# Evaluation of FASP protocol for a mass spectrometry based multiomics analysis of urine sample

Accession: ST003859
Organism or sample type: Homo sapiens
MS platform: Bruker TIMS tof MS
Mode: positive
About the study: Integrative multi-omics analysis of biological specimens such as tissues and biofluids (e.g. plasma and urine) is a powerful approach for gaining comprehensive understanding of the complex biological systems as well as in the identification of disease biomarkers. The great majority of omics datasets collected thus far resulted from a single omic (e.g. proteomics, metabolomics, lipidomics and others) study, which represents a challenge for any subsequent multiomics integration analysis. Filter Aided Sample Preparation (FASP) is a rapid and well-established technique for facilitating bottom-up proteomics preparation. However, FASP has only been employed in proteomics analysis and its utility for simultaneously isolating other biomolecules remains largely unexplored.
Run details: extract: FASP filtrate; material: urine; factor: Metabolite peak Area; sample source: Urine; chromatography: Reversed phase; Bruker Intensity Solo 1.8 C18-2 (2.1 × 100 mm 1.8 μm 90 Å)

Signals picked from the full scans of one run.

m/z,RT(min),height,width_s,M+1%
374.133,5.05,4.8e3,4,-
331.091,5.05,4.7e3,4,-
595.214,5.05,3.9e3,3,31
197.041,5.05,2.7e3,5,-
112.074,5.05,2.6e3,6,-
567.307,5.05,2.1e3,7,34
320.092,5.05,1.9e3,4,-
263.093,5.05,1.8e3,5,-
664.248,5.06,6.4e3,5,33
149.044,5.06,5.9e3,5,-
366.128,5.06,3.1e3,5,-
192.063,5.06,3.0e3,7,-
156.062,5.06,2.6e3,12,-
277.082,5.06,2.0e3,5,-
182.115,5.06,1.8e3,5,-
247.071,5.06,1.8e3,9,-
171.085,5.07,5.1e3,15,-
200.126,5.07,3.3e3,6,-
94.064,5.07,2.1e3,6,-
146.058,5.07,1.7e3,6,-
209.089,5.08,5.3e3,7,11
372.172,5.08,3.8e3,5,26
333.101,5.08,3.7e3,5,27
230.078,5.08,3.5e3,6,-
271.104,5.08,3.5e3,5,25
733.283,5.08,3.0e3,4,37
331.124,5.08,2.9e3,6,-
84.080,5.08,2.8e3,6,-
367.686,5.08,2.1e3,4,-
154.059,5.08,2.0e3,3,-
296.157,5.08,1.8e3,5,32
328.099,5.08,1.7e3,6,-
276.119,5.08,1.7e3,6,-
203.079,5.09,8.4e3,5,-
332.131,5.09,6.6e3,4,17
349.135,5.09,6.4e3,5,-
462.130,5.09,4.8e3,4,22
124.049,5.09,4.5e3,6,-
664.226,5.09,4.3e3,3,-
350.122,5.09,4.0e3,5,23
69.044,5.09,3.3e3,5,-
278.066,5.09,3.0e3,5,-
229.095,5.09,2.9e3,5,-
260.055,5.09,2.5e3,4,-
516.175,5.09,1.9e3,5,-
541.182,5.09,1.8e3,3,-
324.097,5.10,7.7e3,5,27
355.082,5.10,6.2e3,5,21
91.053,5.10,5.9e3,8,-
218.136,5.10,3.1e3,7,-
332.108,5.10,1.9e3,6,-
93.069,5.10,1.9e3,6,-
77.038,5.11,9.6e3,6,-
53.001,5.11,4.3e3,5,-
383.126,5.11,4.1e3,5,26
212.089,5.11,3.3e3,8,-
482.160,5.11,2.5e3,5,31
173.126,5.11,1.9e3,5,-
276.177,5.12,7.8e3,6,16
285.141,5.12,6.8e3,5,-
649.238,5.12,5.1e3,3,34
350.097,5.12,5.1e3,5,17
79.053,5.12,4.0e3,6,-
275.066,5.12,3.3e3,5,-
339.065,5.12,2.4e3,6,-
434.139,5.13,8.5e3,4,24
366.172,5.13,3.3e3,5,-
242.075,5.13,2.9e3,5,-
282.116,5.13,2.6e3,4,-
65.038,5.13,2.2e3,8,-
222.076,5.13,1.8e3,12,-
246.142,5.13,1.7e3,6,-
229.115,5.14,8.6e3,6,12
251.097,5.14,5.9e3,6,-
398.144,5.14,4.3e3,4,23
385.167,5.14,3.9e3,6,20
238.104,5.14,3.7e3,4,-
243.167,5.14,3.4e3,5,28
254.136,5.14,2.6e3,5,-
204.063,5.14,2.5e3,5,-
269.146,5.14,2.4e3,3,-
332.076,5.14,2.3e3,6,-
362.151,5.14,2.2e3,6,26
532.183,5.14,2.0e3,3,-
334.156,5.15,4.9e3,5,-
661.793,5.15,2.5e3,4,84
627.279,5.15,1.7e3,6,-
299.113,5.16,7.6e3,5,-
626.275,5.16,7.1e3,5,66
580.203,5.16,3.5e3,3,26
163.084,5.16,3.5e3,6,-
278.109,5.16,3.0e3,5,-
587.175,5.16,1.9e3,3,-
316.219,5.17,7.7e3,5,19
305.082,5.17,6.6e3,5,16
293.146,5.17,5.2e3,5,-
176.068,5.17,3.4e3,6,-
288.177,5.17,3.0e3,5,-
211.105,5.18,6.3e3,5,-
417.119,5.18,2.2e3,5,-
